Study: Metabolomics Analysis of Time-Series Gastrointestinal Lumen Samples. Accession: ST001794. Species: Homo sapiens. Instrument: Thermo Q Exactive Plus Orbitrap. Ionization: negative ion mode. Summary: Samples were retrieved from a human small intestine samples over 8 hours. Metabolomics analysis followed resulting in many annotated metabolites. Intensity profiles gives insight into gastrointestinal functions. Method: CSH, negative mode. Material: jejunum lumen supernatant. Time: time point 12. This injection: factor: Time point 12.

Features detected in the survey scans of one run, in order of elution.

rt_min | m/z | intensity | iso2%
4.89 | 508.3736 | 3.3e5 | -
4.89 | 202.9859 | 2.5e5 | -
4.89 | 405.3026 | 2.4e5 | -
4.89 | 256.0819 | 2.4e5 | -
4.89 | 373.3129 | 2.3e5 | -
4.89 | 451.3550 | 2.1e5 | -
4.89 | 673.4156 | 1.7e5 | -
4.89 | 456.2508 | 1.6e5 | -
4.89 | 852.5691 | 1.4e5 | -
4.89 | 578.4150 | 1.3e5 | -
4.89 | 135.0343 | 2.9e5 | -
4.89 | 310.9010 | 1.5e5 | -
4.89 | 374.8933 | 1.2e5 | -
4.89 | 274.1801 | 1.2e5 | -
4.90 | 218.9622 | 6.3e5 | -
4.90 | 173.9560 | 5.9e5 | -
4.90 | 262.0200 | 3.7e5 | -
4.90 | 409.2432 | 2.8e5 | -
4.90 | 156.9424 | 2.8e5 | -
4.90 | 240.9444 | 2.5e5 | -
4.90 | 294.1783 | 2.5e5 | -
4.90 | 359.1524 | 2.5e5 | -
4.90 | 471.3826 | 1.8e5 | -
4.90 | 486.8987 | 1.2e5 | -
4.91 | 212.0205 | 1.1e6 | -
4.91 | 507.3729 | 9.7e5 | -
4.91 | 311.1675 | 6.9e5 | -
4.91 | 469.2638 | 5.9e5 | -
4.91 | 455.2486 | 5.2e5 | -
4.91 | 325.1829 | 5.0e5 | -
4.91 | 393.2822 | 4.1e5 | -
4.91 | 254.9600 | 3.6e5 | -
4.91 | 672.4132 | 3.0e5 | -
4.91 | 292.8904 | 2.3e5 | -
4.91 | 297.1520 | 2.1e5 | -
4.91 | 300.9110 | 2.1e5 | -
4.91 | 233.9229 | 2.1e5 | -
4.91 | 393.2942 | 2.0e5 | -
4.91 | 236.9702 | 1.6e5 | -
4.91 | 489.3738 | 1.5e5 | -
4.91 | 533.4035 | 1.5e5 | -
4.91 | 619.4597 | 1.5e5 | -
4.91 | 382.9135 | 1.3e5 | -
4.91 | 370.8674 | 1.3e5 | -
4.91 | 445.2198 | 5.4e5 | 41
4.91 | 166.0314 | 4.1e5 | -
4.91 | 314.9265 | 3.8e5 | -
4.91 | 234.9198 | 2.3e5 | -
4.91 | 333.2622 | 2.1e5 | -
4.91 | 286.9108 | 2.0e5 | -
4.91 | 383.1732 | 1.8e5 | -
4.91 | 291.0066 | 1.6e5 | -
4.91 | 396.9290 | 1.5e5 | -
4.91 | 265.1466 | 1.2e5 | -
4.91 | 136.9352 | 1.2e5 | -
4.91 | 201.0241 | 1.2e5 | -
4.92 | 226.0895 | 1.9e5 | -
4.92 | 352.2116 | 1.3e5 | -
4.93 | 433.3337 | 8.2e5 | -
4.93 | 394.2612 | 2.6e5 | -
4.93 | 209.0033 | 1.1e5 | -
4.93 | 288.9076 | 1.1e5 | -
4.94 | 213.1327 | 1.9e5 | -
4.94 | 286.1105 | 1.8e5 | -
4.94 | 305.0220 | 1.7e5 | -
4.94 | 501.4146 | 1.2e5 | -
4.94 | 236.1040 | 1.1e5 | -
4.94 | 223.0189 | 2.5e5 | -
4.94 | 450.3132 | 2.4e5 | -
4.94 | 157.0855 | 1.3e5 | -
4.95 | 858.5449 | 2.1e5 | -
4.96 | 872.5614 | 3.0e5 | -
4.96 | 211.2264 | 3.0e5 | -
4.96 | 776.5430 | 6.0e5 | -
4.96 | 481.3287 | 5.0e5 | 44
4.96 | 137.0259 | 2.4e5 | -
4.96 | 176.9479 | 2.2e5 | -
4.96 | 439.2817 | 1.1e5 | -
4.97 | 213.0199 | 1.7e5 | -
4.97 | 239.0944 | 1.4e5 | -
4.97 | 508.3478 | 1.0e5 | -
4.98 | 140.9997 | 8.5e5 | -
4.99 | 449.3108 | 8.4e5 | -
4.99 | 922.5768 | 5.9e5 | -
4.99 | 909.5649 | 1.5e5 | -
4.99 | 990.5624 | 1.1e5 | -
4.99 | 778.5488 | 9.9e4 | -
4.99 | 316.1030 | 3.4e5 | -
4.99 | 163.1112 | 2.3e5 | -
4.99 | 493.3578 | 2.2e5 | -
4.99 | 471.3825 | 1.6e5 | -
4.99 | 212.0466 | 1.4e5 | -
4.99 | 302.0875 | 1.4e5 | -
4.99 | 212.1049 | 1.1e5 | -
4.99 | 1623.1342 | 1.1e5 | -
4.99 | 215.0810 | 1.1e5 | -
4.99 | 129.0904 | 1.0e5 | -
5.01 | 568.4926 | 3.9e5 | -
5.01 | 908.5613 | 2.4e5 | -
5.01 | 288.0296 | 1.4e5 | -
